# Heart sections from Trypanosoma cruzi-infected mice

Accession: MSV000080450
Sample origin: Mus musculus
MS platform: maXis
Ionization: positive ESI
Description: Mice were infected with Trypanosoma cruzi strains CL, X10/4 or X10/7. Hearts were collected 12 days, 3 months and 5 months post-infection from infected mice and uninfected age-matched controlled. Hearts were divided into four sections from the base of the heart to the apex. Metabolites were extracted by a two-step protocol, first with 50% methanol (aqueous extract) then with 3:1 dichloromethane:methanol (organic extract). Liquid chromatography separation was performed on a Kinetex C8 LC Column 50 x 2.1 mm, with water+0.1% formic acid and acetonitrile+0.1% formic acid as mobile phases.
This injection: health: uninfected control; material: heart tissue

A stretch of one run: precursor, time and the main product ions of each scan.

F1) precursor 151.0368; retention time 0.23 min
105.0042,999;
123.0147,661;
86.9943,632;
118.0361,576;
128.0197,454;
100.0262,421;
146.0308,395;
82.0156,366;
119.0367,100;
124.0133,100;
96.9897,96;
110.0102,83;
88.9922,53;
101.0297,49;
107.0037,46;
120.0361,46;
87.9958,44;
84.0120,40;
147.0356,35;
106.0046,33;
125.0133,32;
102.0234,23

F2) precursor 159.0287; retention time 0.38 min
159.0272,999;
101.0635,974;
103.0239,493;
120.0320,456;
85.0126,407;
121.0354,382;
83.0503,370;
100.9454,370;
123.0150,333;
103.0446,222

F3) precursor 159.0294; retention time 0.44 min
159.0280,999;
101.0635,495;
130.0772,367;
139.9663,330;
103.0409,321;
83.0481,302;
84.9604,302;
100.0793,302;
103.0228,247;
90.9472,229

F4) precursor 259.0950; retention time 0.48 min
123.0564,999;
137.0479,484;
80.0510,194;
124.0600,60;
96.0479,58;
125.0017,55;
110.0359,39;
138.0478,36;
94.0438,22;
85.0301,21;
86.0981,21;
78.0343,16;
106.0308,13

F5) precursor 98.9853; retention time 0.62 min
98.9849,999;
80.9762,173

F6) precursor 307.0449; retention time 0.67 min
84.0451,999;
76.0231,724;
76.0402,138;
142.0355,123;
116.0181,97;
162.0220,97;
80.0526,90;
86.9914,74;
307.0430,69;
130.0511,61;
175.0030,61;
163.0238,61;
144.0105,52;
137.0436,50;
195.0673,49;
291.0634,49;
116.9883,48;
88.0249,47;
114.0399,47;
87.1036,44;
182.9912,42;
214.9706,40

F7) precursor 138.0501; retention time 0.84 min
110.0359,999;
119.0370,577;
94.0413,379;
138.0516,306;
82.0425,288;
92.0255,172;
118.9226,119;
120.0382,114;
83.0249,91;
112.0510,81;
90.9491,68;
93.0278,62;
121.0330,57;
128.0471,55;
110.0781,34

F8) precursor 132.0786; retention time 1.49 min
132.0789,999;
90.0566,330;
117.0610,197;
99.0060,148;
87.0534,123;
95.0499,120;
115.0537,105;
104.0572,102;
93.0587,99

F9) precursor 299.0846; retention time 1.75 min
136.0629,999;
206.0447,235;
202.1107,207;
119.0378,194;
97.0320,181;
97.0677,165;
206.9357,143;
84.0801,134;
137.0410,130;
276.0750,130;
196.9241,127;
243.1083,124;
84.0450,118;
124.0792,118;
89.9634,115;
81.0706,108;
143.0753,108;
235.0858,108;
134.0124,105;
147.1151,105;
167.0219,102;
202.9416,102

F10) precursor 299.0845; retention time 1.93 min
136.0633,999;
119.0350,218;
97.0294,145;
137.0483,117;
176.9427,73;
221.0836,73;
105.0467,71;
121.9612,69;
177.0497,65;
210.9249,65;
264.0420,65;
137.0718,63;
109.0508,61;
222.0576,61;
117.9851,58;
85.0678,56;
268.8859,56;
113.0605,54;
130.0630,54;
182.9906,54;
142.0883,52;
206.9336,52

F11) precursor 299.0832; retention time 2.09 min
136.0634,999;
119.0360,290;
137.0492,151;
109.0526,63;
97.0337,60;
92.0234,33;
113.0593,33;
98.9851,27;
109.0758,27;
75.0288,24;
197.1277,23;
202.1096,21;
127.0863,19;
164.9870,19;
198.1360,19;
218.0143,19;
215.0484,17;
97.0664,17;
140.1189,17;
85.0036,15;
94.0407,15;
164.1147,15

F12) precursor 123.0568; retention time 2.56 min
123.0565,999;
80.0523,896;
78.0346,127;
96.0486,114

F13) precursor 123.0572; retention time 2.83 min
123.0573,999;
80.0521,703;
96.0448,145;
78.0341,86;
79.0387,41;
120.0694,35;
81.0507,31

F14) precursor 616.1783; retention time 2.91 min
498.1500,999;
557.1646,714;
616.1780,668;
497.1424,367;
499.1539,341;
558.1679,285;
483.1283,136;
496.1514,84;
500.1601,65;
484.1306,57;
555.1692,52;
559.1700,49;
614.1826,44;
495.1415,33;
482.1201,31;
556.1679,28;
469.1105,26;
470.1180,22;
485.1368,19;
468.1024,19;
481.1323,17;
471.1356,17

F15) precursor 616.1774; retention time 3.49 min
498.1514,999;
557.1645,800;
616.1786,722;
497.1442,392;
499.1542,297;
558.1677,275;
483.1272,142;
496.1506,98;
555.1678,53;
484.1296,46;
500.1556,45;
482.1276,44;
614.1833,44;
559.1732,42;
556.1656,22;
468.1034,21;
495.1469,20;
543.1441,17;
471.1263,17;
469.1107,16;
481.1297,15;
485.1429,15

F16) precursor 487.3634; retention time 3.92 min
487.3588,999;
184.0791,141;
191.0031,88;
215.9196,75;
136.0669,73;
189.0057,68;
295.0108,68;
86.0972,65;
98.9872,65;
117.9802,63;
155.0104,63;
125.0034,60;
133.1035,60;
332.0185,60;
345.9528,60;
141.0229,58;
148.9915,58;
260.9974,58;
167.0069,56;
292.8138,56;
400.0129,56;
203.0115,51

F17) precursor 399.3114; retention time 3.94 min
399.3065,999;
121.0661,122;
93.0718,111;
175.1030,111;
136.9925,100;
229.0351,100;
219.0314,97;
146.9917,95;
234.0525,92;
155.9562,89;
106.0670,86;
133.0034,86;
135.9682,86;
158.9757,86;
211.0428,86;
275.0735,86;
328.8198,84;
124.0825,81;
154.0032,76;
199.0182,76;
202.8697,73;
204.9432,73

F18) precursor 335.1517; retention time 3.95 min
140.9865,999;
174.9920,784;
143.0021,658;
131.0015,545;
169.0148,443;
189.0054,409;
203.0278,334;
116.9874,327;
153.9927,324;
190.9973,280;
79.0570,273;
184.9867,252;
199.0087,245;
178.9907,222;
146.9962,215;
134.9938,211;
306.8690,208;
149.0092,201;
158.9949,198;
161.0076,194;
137.8406,191;
144.9855,188

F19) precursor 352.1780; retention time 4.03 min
189.0053,999;
149.0122,711;
140.9851,708;
143.0018,682;
131.0000,621;
134.9967,489;
161.0110,473;
116.9853,465;
174.9912,433;
155.0005,423;
164.9970,410;
157.0170,402;
167.0054,360;
146.9997,351;
199.0236,346;
329.1596,325;
191.0054,304;
199.0022,301;
203.0235,299;
145.0166,288;
142.9817,275;
190.0092,270

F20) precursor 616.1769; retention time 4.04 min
498.1504,999;
557.1655,619;
616.1786,528;
497.1449,319;
499.1529,319;
558.1680,205;
483.1285,166;
496.1530,77;
500.1591,54;
559.1744,46;
484.1344,41;
482.1175,31;
501.1428,31;
614.1841,26;
555.1705,25;
469.1066,24;
495.1517,24;
468.1103,24;
471.1234,23;
556.1731,19;
485.1390,19;
499.0927,17

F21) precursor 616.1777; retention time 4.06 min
498.1506,999;
557.1645,697;
616.1789,624;
497.1445,384;
499.1534,283;
558.1671,214;
483.1257,162;
484.1389,72;
496.1512,62;
500.1559,56;
614.1835,55;
559.1695,47;
482.1207,47;
501.1385,43;
495.1498,36;
485.1419,30;
555.1649,26;
468.1135,25;
556.1692,20;
454.0902,19;
557.0953,17;
541.1353,16

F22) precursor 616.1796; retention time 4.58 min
498.1504,999;
616.1826,770;
557.1628,738;
497.1416,466;
499.1534,412;
558.1666,355;
483.1278,226;
500.1580,134;
484.1294,125;
496.1439,122;
559.1718,88;
555.1658,67;
501.1364,58;
543.1421,53;
469.1132,45;
482.1275,45;
560.1534,39;
86.1014,31;
486.1497,31;
89.0614,31;
614.1766,31;
470.1232,30

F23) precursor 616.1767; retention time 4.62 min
498.1473,999;
616.1745,788;
557.1621,722;
497.1458,387;
499.1530,350;
558.1649,167;
483.1255,139;
496.1559,86;
500.1550,81;
555.1624,74;
484.1298,62;
556.1617,49;
501.1457,42;
448.3142,36;
86.0996,34;
87.0465,33;
264.2721,33;
419.2656,33;
542.1446,29;
99.0765,26;
485.1505,25;
233.1813,24

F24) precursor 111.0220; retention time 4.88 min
106.0169,999;
97.0119,987;
107.0152,241;
88.0057,221;
98.0096,121;
108.0127,86;
79.0002,76;
89.9527,71;
74.9356,69;
102.9574,69;
103.9362,57

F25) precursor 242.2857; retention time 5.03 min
242.2832,999;
129.0504,856;
113.0180,223;
91.0596,195;
117.0222,150;
102.9427,143;
170.0656,143;
109.0765,139;
115.0138,136;
131.0304,136;
147.0363,136;
95.0624,129;
144.0784,125;
114.9697,122;
223.8855,122;
121.0742,108;
172.0747,108;
213.1621,108;
168.1017,104;
174.1022,101;
226.1761,101;
117.9797,97

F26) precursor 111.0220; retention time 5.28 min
97.0111,999;
106.0152,360;
93.9581,133;
107.0159,99;
102.9564,88;
92.0532,80;
101.9492,72;
97.8714,40

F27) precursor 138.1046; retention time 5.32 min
109.0866,999;
121.0727,878;
98.9856,827;
138.1037,654;
136.0641,517;
110.0373,500;
108.0722,482;
97.0775,379

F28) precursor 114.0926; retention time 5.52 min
114.0907,999;
92.9490,321;
108.0102,316;
109.0131,206;
96.0581,197;
91.0013,192;
79.0548,170;
84.0649,156;
96.0835,142;
95.9563,133;
93.9489,87;
89.9503,55

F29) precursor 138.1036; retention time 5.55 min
138.1041,999;
119.0376,985;
94.0406,955;
110.0380,782;
83.0609,753;
116.9772,738;
123.0746,651;
96.0588,637;
110.0810,507;
121.0722,478;
109.9565,463;
126.9695,434;
82.0394,420;
109.0793,405;
120.0381,362;
122.0960,362;
135.8632,275;
113.0539,217

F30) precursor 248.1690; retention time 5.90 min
124.0887,999;
148.0895,276;
165.1165,151;
83.0641,108;
80.0495,75;
81.0465,74;
108.0612,74;
92.0574,71;
122.0608,61;
94.0697,60;
102.1263,58;
107.0777,58;
150.0689,56;
208.0695,53;
208.1170,53;
151.9884,50;
107.0576,47;
189.1174,47;
227.9545,44;
229.1159,31;
121.0734,25

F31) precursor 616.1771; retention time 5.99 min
498.1478,999;
557.1625,782;
616.1768,504;
558.1721,308;
497.1491,256;
499.1513,244;
483.1275,153;
484.1302,116;
541.1334,99;
515.3241,86;
614.1856,82;
498.1013,64;
560.1469,64;
573.3677,60;
471.1241,52;
500.1618,51;
173.1563,50;
469.1082,49;
497.0966,49;
455.1074,46;
86.0980,45;
561.1489,44

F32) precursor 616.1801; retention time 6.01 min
557.1630,999;
498.1476,870;
499.1539,681;
616.1751,568;
558.1622,473;
497.1465,468;
483.1260,175;
184.0864,111;
484.1281,107;
485.1289,102;
496.1508,94;
555.1793,83;
471.1288,72;
482.1098,69;
614.1777,67;
483.0852,62;
497.8873,60;
559.1636,58;
612.3898,58;
469.1094,56;
500.1526,56;
93.0732,54

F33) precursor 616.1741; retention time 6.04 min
498.1500,999;
557.1593,757;
616.1777,730;
497.1449,500;
499.1539,295;
558.1652,168;
483.1241,118;
86.0966,94;
496.1645,75;
555.1652,64;
262.2558,56;
560.1669,44;
614.1962,44;
501.1490,41;
496.1273,41;
468.1087,38;
409.1208,37;
123.0453,37;
141.0430,35;
235.9509,35;
280.9401,34;
184.0715,33

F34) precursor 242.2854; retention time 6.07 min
242.2838,999;
129.0471,469;
85.1011,172;
171.1058,119;
130.0549,116;
109.0655,110;
131.0286,104;
163.0641,104;
95.0531,102;
81.0696,96;
173.0932,96;
199.9356,96;
113.0198,90;
94.0346,87;
203.0776,85;
185.0692,82;
213.1041,82;
103.9647,79;
150.0306,62;
183.2099,62;
228.8893,59;
106.0702,54

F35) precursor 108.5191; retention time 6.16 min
106.0153,999;
97.0120,786;
84.0062,281;
92.9524,120;
74.9383,113;
102.9578,97;
101.9335,81;
94.9465,65

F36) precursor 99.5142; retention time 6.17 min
97.0117,999;
88.0080,458;
74.9379,285;
75.9398,196;
98.0069,191

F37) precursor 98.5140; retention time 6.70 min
87.0055,999;
96.0121,538;
90.9485,216;
84.0056,117;
86.9245,95;
78.0013,70;
91.9501,67;
92.9482,50;
97.0096,42

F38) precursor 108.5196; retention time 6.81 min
96.0112,999;
87.0056,858;
105.0174,329;
78.0006,190;
99.9514,87;
97.9566,81;
106.9654,73

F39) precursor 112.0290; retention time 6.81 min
90.9506,999;
106.0161,794;
108.9594,359;
97.0085,268;
88.9534,264;
98.0083,246;
107.0151,176;
88.0079,171;
99.9499,108;
97.8696,99;
93.0219,95;
98.9787,88;
107.9674,74;
102.9526,68;
92.9483,63;
106.9630,63;
97.0507,50;
98.9505,45

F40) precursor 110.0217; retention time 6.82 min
96.0112,999;
87.0060,935;
105.0171,171;
99.9484,136;
106.0159,92;
97.0111,72;
90.9486,63;
95.0149,63;
88.9541,54;
78.0001,41;
106.9624,24;
100.9455,22;
99.0156,21;
93.0111,21;
84.0052,21;
75.0005,18;
98.0095,18;
86.0038,13;
75.9968,13;
101.0206,11;
102.0178,11

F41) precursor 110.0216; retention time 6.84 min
96.0112,999;
87.0058,665;
105.0173,143;
99.9496,103;
90.9498,76;
78.0006,55;
97.0115,50;
106.0154,48;
84.0045,26;
86.0079,25;
95.0120,23;
107.0153,17;
88.0069,11;
104.9530,11;
85.0050,10;
88.9535,10

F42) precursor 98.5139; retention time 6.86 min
96.0111,999;
87.0057,865;
90.9482,569;
84.0059,99;
91.9495,94;
97.0122,69;
87.0398,59;
92.0419,53;
93.0098,53;
78.0017,43

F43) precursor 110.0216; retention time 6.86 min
96.0109,999;
87.0055,889;
105.0171,263;
90.9491,122;
99.9475,69;
97.0104,55;
106.0181,54;
88.9522,50;
95.0141,35;
78.0006,34;
82.8843,25;
86.0107,23;
93.9404,21;
91.9171,20;
106.9649,19;
78.0861,19;
110.0231,17;
96.0720,16;
87.0993,14

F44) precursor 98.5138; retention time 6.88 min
87.0067,999;
96.0109,897;
90.9492,435;
86.0078,67;
85.0035,47;
96.0751,47;
84.0044,38;
94.0091,32;
97.0128,31;
82.9988,29;
77.0038,28;
89.9566,28;
88.0048,26;
95.0182,25;
74.9976,20;
95.0921,20;
87.9699,19;
95.1139,16

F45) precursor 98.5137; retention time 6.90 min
96.0102,999;
87.0054,898;
90.9497,401;
95.9609,49;
86.0086,41;
94.0096,37;
84.0021,36;
87.1011,24

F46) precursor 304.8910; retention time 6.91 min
231.8958,999;
213.8843,711;
163.8837,533;
226.8918,525;
253.8817,508;
215.8993,500;
180.8873,343;
177.8704,326;
198.8971,292;
195.8867,288;
229.9077,275;
298.8239,262;
288.8427,250;
292.8899,229;
108.9590,207;
162.8784,178;
193.8609,178;
221.0374,178;
137.0518,174;
181.9059,174;
234.9824,174;
252.0841,174

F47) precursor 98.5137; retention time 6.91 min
87.0060,999;
96.0118,864;
90.9491,376;
97.0129,144;
84.0058,91;
78.0045,44;
87.1126,42;
91.9483,38;
90.9128,37;
86.9667,35;
92.9996,35;
86.0107,33;
95.1213,32;
76.9352,25
